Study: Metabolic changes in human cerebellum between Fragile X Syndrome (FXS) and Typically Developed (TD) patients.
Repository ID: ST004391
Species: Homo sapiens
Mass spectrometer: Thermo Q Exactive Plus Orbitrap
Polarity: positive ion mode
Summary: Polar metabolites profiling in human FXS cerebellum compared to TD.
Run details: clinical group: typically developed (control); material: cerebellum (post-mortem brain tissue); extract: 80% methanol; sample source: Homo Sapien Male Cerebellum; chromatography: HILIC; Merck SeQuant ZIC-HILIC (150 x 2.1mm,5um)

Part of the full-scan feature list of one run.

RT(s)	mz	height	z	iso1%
6	171.113	1.4e6	-	-
9	118.086	6.1e5	-	-
12	90.092	5.1e5	-	-
15	74.097	7.4e6	-	-
15	144.982	7.7e5	-	-
16	171.113	1.4e6	-	-
18	74.097	7.2e6	-	-
18	88.076	4.6e6	-	-
27	118.086	6.6e5	-	-
27	96.081	4.6e5	-	-
27	141.139	4.1e5	-	-
30	144.982	1.4e6	-	-
30	146.980	4.7e5	-	-
31	171.113	1.4e6	-	-
31	87.092	5.1e5	-	-
35	104.107	6.2e5	-	-
37	171.113	1.4e6	-	-
37	100.112	5.9e5	-	-
41	74.097	6.5e6	1	5
41	113.108	5.1e6	1	7
41	96.081	4.5e5	-	-
41	87.092	4.0e5	-	-
41	83.061	3.8e5	-	-
43	88.076	4.9e6	-	-
43	115.123	1.2e6	-	-
43	104.107	6.7e5	-	-
49	171.113	1.3e6	-	-
54	104.107	4.4e5	-	-
63	171.149	2.9e6	-	-
68	88.076	5.0e6	-	-
71	113.108	5.0e6	-	-
71	96.081	4.6e5	-	-
72	118.086	5.6e5	-	-
73	74.097	5.9e6	-	-
73	171.113	1.3e6	-	-
73	95.061	3.8e5	-	-
75	104.107	4.2e5	-	-
78	100.112	5.5e5	-	-
79	113.108	5.0e6	-	-
81	171.149	2.9e6	-	-
81	144.982	1.4e6	-	-
81	146.980	5.8e5	-	-
85	88.076	4.8e6	-	-
87	96.081	4.3e5	-	-
90	118.087	4.9e5	-	-
94	171.113	1.4e6	-	-
94	104.107	5.4e5	1	6
94	96.081	4.0e5	-	-
101	88.076	5.1e6	-	-
103	74.097	5.3e6	-	-
104	96.081	3.7e5	-	-
107	74.097	5.6e6	-	-
113	88.076	4.9e6	-	-
117	144.982	5.2e5	-	-
119	393.286	1.1e7	1	22
119	421.317	3.8e6	1	23
119	376.259	3.3e6	1	23
119	449.348	6.4e5	1	29
120	760.585	7.9e5	1	47
125	316.212	5.2e5	1	19
126	300.217	9.9e5	1	21
126	183.078	7.1e5	-	-
126	158.154	4.1e5	1	11
126	272.185	3.7e5	1	13
128	255.159	4.4e5	1	15
129	130.159	1.4e6	-	-
132	74.097	5.4e6	-	-
134	496.340	7.7e5	1	28
134	352.233	7.0e5	1	18
138	244.191	5.4e5	1	12
138	226.180	4.8e5	1	18
138	279.170	4.7e5	1	16
139	88.076	4.9e6	-	-
142	245.186	1.5e6	1	12
144	144.982	9.0e5	-	-
144	265.155	6.2e5	1	17
144	146.980	4.2e5	-	-
145	231.170	4.9e6	1	12
145	171.113	1.6e6	-	-
145	657.235	9.6e5	1	33
145	220.097	5.1e5	1	13
145	302.196	5.1e5	-	-
145	366.139	4.8e5	1	15
145	239.149	4.4e5	-	-
147	195.123	5.8e5	1	11
147	274.092	5.4e5	-	-
147	229.155	4.4e5	1	12
148	122.081	4.4e6	-	-
148	186.113	3.9e5	1	9
150	171.113	1.8e6	-	-
151	96.081	4.0e5	-	-
153	74.097	5.8e6	-	-
153	113.108	5.2e6	1	7
153	115.123	1.6e6	-	-
153	72.081	1.6e6	-	-
153	100.112	1.2e6	-	-
153	141.139	1.2e6	1	7
153	184.181	1.0e6	-	-
153	117.139	1.0e6	-	-
153	158.165	8.0e5	-	-
153	212.212	5.8e5	-	-
153	159.149	5.6e5	-	-
153	90.092	5.4e5	-	-
153	185.165	4.8e5	-	-
153	87.092	4.5e5	-	-
153	95.061	4.2e5	-	-
154	130.159	1.4e6	-	-
154	114.092	1.3e6	1	6
157	74.097	6.0e6	-	-
157	88.076	5.1e6	-	-
157	96.081	4.1e5	-	-
166	74.097	6.1e6	-	-
169	100.076	4.4e5	1	6
169	151.097	4.0e5	1	6
182	113.108	4.2e6	-	-
182	130.159	1.3e6	-	-
186	88.076	4.8e6	-	-
186	122.081	3.7e6	-	-
186	144.982	1.7e6	1	4
186	202.180	8.1e5	1	13
188	104.107	9.9e5	1	5
188	72.081	7.0e5	-	-
189	74.097	6.2e6	-	-
189	171.113	1.3e6	-	-
189	265.118	1.0e6	1	14
189	192.069	5.6e5	1	9
191	113.108	4.2e6	-	-
191	83.061	3.8e5	-	-
192	123.055	4.7e7	1	0
194	124.059	3.2e6	1	3
196	130.159	1.2e6	-	-
198	88.076	4.9e6	-	-
198	113.108	4.1e6	-	-
198	111.092	6.6e5	-	-
199	144.982	6.2e5	-	-
202	88.076	4.6e6	-	-
202	153.066	4.7e5	1	10
204	148.043	9.4e5	1	6
205	203.139	8.1e5	1	10
210	74.097	5.4e6	-	-
210	246.170	3.9e6	1	13
210	171.113	1.2e6	-	-
210	146.980	4.0e5	-	-
211	157.170	4.7e5	-	-
215	116.071	4.6e5	1	5
220	170.081	8.2e5	-	-
221	151.062	5.3e5	1	7
223	88.076	4.6e6	-	-
227	170.081	1.7e6	1	8
227	115.123	7.9e5	-	-
227	233.150	4.7e5	1	14
229	104.107	4.1e5	-	-
230	111.092	5.5e5	-	-
235	130.159	1.2e6	-	-
235	271.075	1.1e6	1	12
236	74.097	6.2e6	-	-
236	88.076	4.8e6	-	-
236	171.113	1.3e6	-	-
236	111.092	7.2e5	-	-
236	139.123	4.7e5	-	-
237	229.155	2.1e6	1	13
237	104.107	5.0e5	-	-
237	151.061	3.8e5	-	-
242	122.081	4.3e6	-	-
243	130.159	1.1e6	-	-
243	144.982	9.3e5	-	-
243	312.130	4.7e5	-	-
243	146.980	4.0e5	-	-
245	232.154	3.2e6	1	11
245	111.092	5.2e5	-	-
251	122.081	4.4e6	-	-
251	189.123	1.9e6	1	9
252	113.108	3.9e6	-	-
252	144.982	6.5e5	-	-
254	268.104	8.1e5	1	11
254	139.123	4.6e5	-	-
255	251.077	1.0e6	1	10
255	137.046	7.3e5	1	6
256	74.097	6.1e6	-	-
258	113.108	3.9e6	-	-
259	257.113	2.4e7	1	12
262	171.113	1.4e6	-	-
262	219.134	1.3e6	1	10
262	130.159	1.1e6	-	-
262	144.982	8.6e5	-	-
262	115.123	8.5e5	-	-
262	146.980	4.2e5	-	-
264	229.064	1.1e6	1	11
264	136.062	9.4e5	-	-
264	260.160	6.9e5	1	11
265	134.027	1.9e6	1	6
265	88.022	7.6e5	1	4
268	215.139	1.1e6	1	13
270	122.081	4.3e6	-	-
270	136.062	2.9e6	1	6
270	171.113	1.4e6	-	-
270	104.071	5.3e5	-	-
270	212.103	3.7e5	-	-
271	220.118	1.7e7	1	10
271	242.100	4.0e5	-	-
